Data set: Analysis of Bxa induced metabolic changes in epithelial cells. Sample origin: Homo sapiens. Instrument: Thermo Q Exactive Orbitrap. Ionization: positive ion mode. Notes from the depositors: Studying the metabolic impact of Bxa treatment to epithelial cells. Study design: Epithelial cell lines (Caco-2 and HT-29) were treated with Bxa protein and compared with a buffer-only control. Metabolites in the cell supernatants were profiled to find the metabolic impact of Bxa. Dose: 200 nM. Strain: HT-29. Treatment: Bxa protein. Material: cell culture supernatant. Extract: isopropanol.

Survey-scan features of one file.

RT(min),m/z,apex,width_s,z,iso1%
8.75,82.014,1.4e5,7,1,10
8.75,73.532,1.3e5,6,-,-
8.75,314.954,5.9e4,5,-,-
8.75,268.948,3.8e4,4,-,-
8.75,382.941,3.0e4,7,1,35
8.75,288.956,2.9e4,4,1,29
8.75,311.971,2.8e4,6,-,-
8.75,226.987,2.5e4,5,-,-
8.75,332.964,2.2e4,4,-,-
8.75,218.984,2.1e4,6,-,-
8.75,270.946,1.9e4,3,-,-
8.75,152.032,1.9e4,8,-,-
8.76,123.040,1.9e5,3,-,-
8.76,100.024,1.2e5,6,1,12
8.76,291.977,6.0e4,8,1,23
8.76,382.929,3.9e4,4,-,-
8.76,423.955,3.7e4,3,-,-
8.76,309.975,3.7e4,4,-,-
8.76,244.998,3.1e4,6,1,20
8.76,287.959,2.6e4,5,-,-
8.76,315.955,2.5e4,4,-,-
8.76,383.930,2.4e4,4,-,-
8.76,357.978,2.3e4,4,1,32
8.76,400.939,2.3e4,4,-,-
8.76,356.981,2.0e4,5,-,-
8.76,425.953,1.9e4,4,-,-
8.76,146.030,1.2e5,8,1,12
8.76,268.961,9.5e4,8,1,23
8.76,286.959,6.8e4,5,-,-
8.76,364.931,6.6e4,6,1,40
8.76,323.091,5.5e4,9,1,13
8.76,355.980,4.1e4,5,-,-
8.76,384.926,2.6e4,4,-,-
8.76,496.909,2.2e4,4,-,-
8.76,411.925,2.1e4,4,-,-
8.76,268.014,2.0e4,6,1,20
8.76,245.995,2.0e4,5,-,-
8.76,412.921,2.0e4,4,-,-
8.76,182.963,1.9e4,5,-,-
8.76,216.000,1.9e4,10,-,-
8.77,410.924,3.4e4,4,-,-
8.77,125.038,2.4e4,8,-,-
8.77,316.951,2.2e4,5,1,24
8.77,252.948,4.5e4,7,1,14
8.77,239.016,3.5e4,8,1,19
8.77,200.973,2.3e4,7,-,-
8.77,224.992,1.9e4,3,-,-
8.78,169.046,7.7e4,8,-,-
8.79,158.118,3.3e4,19,-,-
8.80,166.053,6.9e4,7,-,-
8.80,124.041,2.0e4,8,-,-
8.81,318.938,3.6e4,11,-,-
8.82,158.027,9.2e4,2,-,-
8.82,482.406,2.6e4,46,-,-
8.83,100.112,2.2e4,34,-,-
8.84,147.076,1.1e5,10,-,-
8.84,158.027,1.0e5,5,-,-
8.84,248.149,2.9e4,4,-,-
8.84,148.133,2.7e4,4,-,-
8.86,454.110,7.1e4,22,-,-
8.87,410.121,1.8e5,4,1,18
8.88,102.128,4.0e4,34,-,-
8.88,162.117,2.9e4,8,-,-
8.88,162.108,2.0e4,2,-,-
8.90,353.947,2.0e4,6,1,25
8.92,334.915,2.4e4,11,-,-
8.93,266.928,8.4e4,10,1,12
8.93,302.135,3.1e4,5,1,16
8.93,163.110,2.1e4,5,-,-
8.94,257.977,4.2e4,10,1,13
8.95,162.108,3.1e4,2,-,-
8.96,555.354,1.8e4,4,2,53
8.96,216.951,4.9e4,10,1,13
8.97,458.856,1.9e4,7,-,-
8.97,152.947,1.0e5,4,-,-
8.97,396.886,2.9e4,10,-,-
8.97,369.925,2.7e4,9,-,-
8.98,138.055,1.0e5,3,1,7
8.98,97.991,2.8e4,18,-,-
8.98,328.898,2.0e4,11,-,-
9.00,90.526,2.4e4,9,-,-
9.00,362.886,2.4e4,7,-,-
9.00,346.909,1.9e4,8,-,-
9.00,170.958,1.8e4,7,-,-
9.00,214.918,2.0e5,5,1,4
9.00,282.905,1.6e5,18,1,5
9.00,232.928,1.6e5,9,-,-
9.00,102.970,2.9e4,20,-,-
9.00,438.379,2.4e4,32,-,-
9.01,152.947,9.5e4,16,-,-
9.01,81.520,5.9e4,16,-,-
9.01,344.876,5.1e4,13,-,-
9.01,296.046,4.8e4,13,-,-
9.01,129.979,4.5e4,21,-,-
9.01,70.013,2.5e4,12,-,-
9.01,298.042,2.3e4,19,-,-
9.01,74.096,8.4e4,4,-,-
9.01,385.902,2.7e4,8,-,-
9.01,474.834,2.1e4,9,-,-
9.02,245.150,8.7e4,4,1,12
9.02,412.863,3.3e4,15,-,-
9.02,480.851,1.8e4,16,-,-
9.03,189.135,7.3e4,3,1,6
9.08,156.042,1.2e5,4,1,5
9.08,202.039,5.7e4,4,-,-
9.08,235.165,1.4e5,3,1,10
9.09,120.090,8.5e4,4,1,6
9.10,170.081,2.0e5,2,-,-
9.10,151.035,1.2e5,10,-,-
9.10,286.140,3.0e4,6,1,16
9.10,309.138,2.9e4,5,1,16
9.10,139.098,9.1e4,3,1,7
9.14,288.922,3.0e4,10,-,-
9.16,128.019,1.2e5,9,1,4
9.16,350.893,4.9e4,18,-,-
9.16,158.027,1.0e5,15,-,-
9.17,265.177,1.2e5,7,-,-
9.17,296.046,6.0e4,9,1,7
9.17,255.047,3.4e4,8,-,-
9.17,418.880,1.9e4,17,-,-
9.18,220.935,5.4e4,21,-,-
9.19,122.081,8.1e4,23,-,-
9.20,197.173,3.6e4,47,-,-
9.20,74.096,8.6e4,14,-,-
9.21,296.989,3.8e4,5,-,-
9.21,202.078,3.3e4,48,-,-
9.21,307.148,1.6e5,4,1,9
9.21,163.133,1.3e5,43,-,-
9.21,250.178,2.7e4,7,-,-
9.22,285.166,6.6e4,4,1,9
9.22,247.127,3.6e4,4,-,-
9.22,300.960,2.8e4,5,-,-
9.22,368.948,2.1e4,4,-,-
9.22,242.031,2.0e4,3,-,-
9.23,278.978,8.8e4,5,1,6
9.23,320.005,5.3e4,5,-,-
9.23,269.063,3.5e4,6,-,-
9.24,430.918,2.7e4,4,-,-
9.24,242.031,2.0e4,1,-,-
9.24,284.995,2.9e4,4,-,-
9.24,309.138,1.8e4,5,-,-
9.25,197.101,5.9e4,1,-,-
9.26,367.183,1.1e5,3,1,14
9.27,158.092,9.3e4,1,-,-
9.27,453.090,2.0e4,3,-,-
9.27,264.143,1.8e4,2,-,-
9.28,130.097,1.1e5,2,-,-
9.28,437.258,1.0e5,8,1,16
9.28,281.054,5.2e4,10,-,-
9.28,132.077,4.4e4,2,-,-
9.29,157.108,6.0e4,2,-,-
9.29,343.024,3.0e4,10,-,-
9.30,213.066,3.6e4,5,-,-
9.30,231.077,1.9e4,7,-,-
9.31,116.071,1.7e5,3,-,-
9.31,179.090,7.4e4,7,-,-
9.31,203.081,7.3e4,2,-,-
9.31,243.094,6.0e4,5,1,12
9.31,583.271,2.1e4,7,1,26
9.32,387.178,1.8e5,4,1,12
9.32,561.290,9.6e4,5,1,24
9.32,545.325,8.7e4,6,1,25
9.32,156.077,7.8e4,9,-,-
9.32,697.454,7.2e4,3,1,25
9.32,350.228,7.2e4,5,-,-
9.32,241.061,5.9e4,6,-,-
9.32,735.401,3.9e4,5,1,24
9.32,213.075,3.6e4,7,-,-
9.32,277.082,2.8e4,7,-,-
9.32,339.149,2.8e4,4,1,23
9.32,254.093,2.3e4,5,-,-
9.32,719.436,4.0e4,5,-,-
9.32,175.841,2.1e4,4,-,-
9.32,174.401,2.1e4,3,-,-
9.33,189.135,1.9e5,2,-,-
9.33,219.083,3.6e4,11,-,-
9.34,318.214,9.2e4,4,1,21
9.34,176.118,9.1e4,4,-,-
9.34,203.081,7.0e4,4,-,-
9.34,177.119,2.3e4,6,-,-
9.34,409.160,2.3e4,8,-,-
9.34,175.127,5.0e4,3,-,-
9.34,175.108,4.2e4,2,-,-
9.34,175.105,3.2e4,2,-,-
9.34,175.131,3.0e4,4,-,-
9.34,393.195,1.8e4,9,-,-
9.35,363.247,2.1e4,5,-,-
9.38,157.080,7.6e4,2,-,-
9.38,148.043,3.4e4,5,-,-
9.38,322.155,3.2e4,4,-,-
9.38,542.248,2.7e4,4,-,-
9.39,332.230,1.7e5,4,1,14
9.40,175.125,6.3e4,2,-,-
9.40,409.205,3.8e4,9,-,-
9.40,370.155,4.6e4,6,1,19
9.41,368.136,2.8e4,7,-,-
9.42,132.102,1.3e5,8,-,-
9.42,367.183,4.0e4,10,-,-
9.42,304.138,9.7e4,3,2,23
9.43,178.059,1.8e5,3,-,-
